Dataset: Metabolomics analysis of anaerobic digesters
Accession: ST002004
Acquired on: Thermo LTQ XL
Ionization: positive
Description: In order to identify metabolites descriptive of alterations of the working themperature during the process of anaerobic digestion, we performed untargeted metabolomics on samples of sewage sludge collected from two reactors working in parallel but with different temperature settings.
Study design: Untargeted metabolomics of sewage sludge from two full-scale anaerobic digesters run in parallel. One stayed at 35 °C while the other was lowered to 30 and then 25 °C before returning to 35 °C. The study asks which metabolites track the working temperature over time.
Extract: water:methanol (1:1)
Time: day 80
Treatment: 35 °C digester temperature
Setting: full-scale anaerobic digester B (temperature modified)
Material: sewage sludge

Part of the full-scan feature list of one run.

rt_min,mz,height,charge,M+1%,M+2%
1.44,458.347,3.5e4,-,-,-
1.44,133.085,3.0e4,-,-,-
1.44,142.016,1.9e4,-,-,-
1.44,105.090,8.7e3,-,-,-
1.45,215.089,1.1e4,-,-,-
1.47,590.426,1.1e4,-,-,-
1.48,212.149,6.6e4,-,-,-
1.51,79.989,2.8e5,-,-,-
1.51,175.096,9.8e4,-,-,-
1.51,210.133,5.4e4,1,8,-
1.56,59.060,2.9e5,-,-,-
1.57,60.044,2.7e5,1,2,-
1.57,289.041,1.1e4,-,-,-
1.59,64.015,2.3e5,-,-,-
1.59,114.091,1.0e4,-,-,-
1.62,59.060,3.7e5,-,-,-
1.62,159.043,2.1e4,-,-,-
1.63,176.099,1.0e4,-,-,-
1.65,81.988,2.1e4,-,-,-
1.66,193.107,1.3e4,-,-,-
1.68,79.989,3.8e5,-,-,-
1.68,60.044,2.8e5,-,-,-
1.69,287.116,1.4e4,-,-,-
1.72,123.091,5.5e4,-,-,-
1.72,146.980,3.5e4,-,-,-
1.74,79.989,3.2e5,1,1,-
1.76,266.124,1.6e4,-,-,-
1.77,287.116,1.7e4,-,-,-
1.79,64.015,2.5e5,1,2,-
1.79,239.149,2.1e5,-,-,-
1.80,79.989,4.1e5,1,1,-
1.80,164.110,2.1e5,1,5,-
1.80,306.263,1.9e4,-,-,-
1.80,326.378,1.0e4,-,-,-
1.82,257.178,1.5e4,-,-,-
1.82,733.996,1.1e4,-,-,-
1.82,122.096,1.0e4,-,-,-
1.82,81.044,8.0e3,-,-,-
1.83,240.152,2.0e4,-,-,-
1.83,377.326,8.7e3,-,-,-
1.85,105.042,1.3e4,-,-,-
1.85,114.091,1.3e4,-,-,-
1.86,64.015,2.8e5,-,-,-
1.86,243.287,1.3e4,-,-,-
1.88,59.060,3.8e5,-,-,-
1.88,123.091,5.9e4,-,-,-
1.89,60.044,3.4e5,-,-,-
1.91,79.989,4.0e5,-,-,-
1.91,164.110,2.1e5,-,-,-
1.91,256.175,9.4e4,-,-,-
1.92,287.116,1.8e4,-,-,-
1.95,59.060,3.6e5,-,-,-
1.95,270.315,8.5e3,-,-,-
1.95,407.205,8.5e3,-,-,-
1.95,468.388,8.3e3,-,-,-
1.97,59.060,3.8e5,-,-,-
2.00,210.133,1.0e4,-,-,-
2.00,122.096,8.4e3,-,-,-
2.01,101.071,1.6e4,-,-,-
2.01,358.368,9.8e3,-,-,-
2.01,168.122,8.3e3,-,-,-
2.03,60.044,3.5e5,-,-,-
2.06,230.046,1.4e4,-,-,-
2.07,304.299,4.2e4,1,26,-
2.10,112.895,9.4e3,-,-,-
2.15,254.159,6.1e4,-,-,-
2.15,274.266,1.1e4,-,-,-
2.15,285.033,1.1e4,-,-,-
2.15,345.231,8.1e3,-,-,-
2.17,717.061,8.9e4,-,-,-
2.17,219.122,3.5e4,-,-,-
2.17,227.175,2.7e4,-,-,-
2.17,165.113,1.1e4,-,-,-
2.17,272.170,1.0e4,-,-,-
2.17,547.402,8.6e3,-,-,-
2.17,512.414,8.0e3,-,-,-
2.18,338.050,6.9e4,-,-,-
2.18,340.047,6.0e4,-,-,-
2.18,261.130,2.5e4,-,-,-
2.18,274.281,1.5e4,-,-,-
2.18,276.280,1.4e4,-,-,-
2.20,707.076,2.5e4,-,-,-
2.21,177.043,1.3e5,-,-,-
2.21,179.040,1.1e5,-,-,-
2.21,274.267,1.4e4,-,-,-
2.21,81.044,9.9e3,-,-,-
2.23,59.060,3.5e5,-,-,-
2.23,74.096,4.0e4,-,-,-
2.23,318.300,3.0e4,-,-,-
2.23,274.279,1.6e4,-,-,-
2.23,114.091,1.2e4,-,-,-
2.24,283.175,3.8e4,-,-,-
2.24,83.060,3.1e4,-,-,-
2.24,88.063,1.4e4,-,-,-
2.30,482.404,1.6e4,-,-,-
2.32,230.247,2.0e4,-,-,-
2.33,137.045,3.5e5,-,-,-
2.33,305.157,2.7e4,-,-,-
2.33,546.399,2.1e4,-,-,-
2.33,259.115,1.9e4,-,-,-
